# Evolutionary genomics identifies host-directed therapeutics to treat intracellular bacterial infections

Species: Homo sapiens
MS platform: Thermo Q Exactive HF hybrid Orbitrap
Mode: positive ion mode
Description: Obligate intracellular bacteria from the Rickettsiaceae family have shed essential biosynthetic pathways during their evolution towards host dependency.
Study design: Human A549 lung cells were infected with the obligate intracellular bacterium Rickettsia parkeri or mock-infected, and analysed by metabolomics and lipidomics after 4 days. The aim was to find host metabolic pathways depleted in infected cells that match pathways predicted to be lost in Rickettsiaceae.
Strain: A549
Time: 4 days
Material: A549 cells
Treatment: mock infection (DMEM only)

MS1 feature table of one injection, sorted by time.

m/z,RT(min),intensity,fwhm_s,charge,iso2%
686.6428,8.74,3.3e6,6,1,11
874.7266,8.74,7.4e6,6,1,17
765.7812,8.75,1.6e6,5,1,15
751.7653,8.75,1.3e6,6,1,22
722.7142,8.75,9.7e5,5,1,11
664.6608,8.76,7.8e6,5,1,9
646.6502,8.76,2.3e6,5,1,-
1336.9295,8.76,1.2e6,7,1,38
694.6713,8.76,1.2e6,5,1,16
1362.9453,8.78,5.3e6,7,1,38
1367.8998,8.78,1.8e6,7,1,38
648.6656,8.78,1.4e6,6,1,10
922.7239,8.78,1.4e6,6,1,-
762.6613,8.79,8.0e5,17,1,-
967.8217,8.83,1.1e6,5,1,25
1393.9151,8.88,1.5e6,8,1,39
838.6926,8.88,1.1e6,8,1,-
1388.9609,8.89,4.2e6,8,1,41
696.6506,8.89,1.9e6,6,1,12
701.6061,8.89,1.5e6,6,1,11
722.6663,8.91,7.2e6,6,1,14
727.6214,8.92,3.8e6,6,1,13
806.7600,8.92,8.6e5,6,1,17
748.6819,8.93,2.3e6,6,1,22
788.6763,8.93,8.5e5,15,1,-
753.6370,8.95,1.0e6,6,1,16
858.6944,8.95,2.3e6,6,1,17
864.7083,8.96,1.5e6,10,1,-
1414.9753,8.97,2.3e6,9,1,-
884.7469,8.97,1.9e6,9,1,-
662.6812,8.97,2.1e6,11,1,11
1419.9295,8.97,8.3e5,11,1,41
1054.2973,8.97,8.0e5,5,1,94
723.7704,8.99,5.1e6,5,1,14
658.6477,9.00,2.7e6,5,1,-
694.7188,9.00,1.3e6,6,1,12
737.7861,9.01,4.7e6,5,1,14
701.6614,9.01,1.6e6,5,-,-
1376.9606,9.01,9.3e5,6,1,34
678.6764,9.03,7.2e6,5,1,12
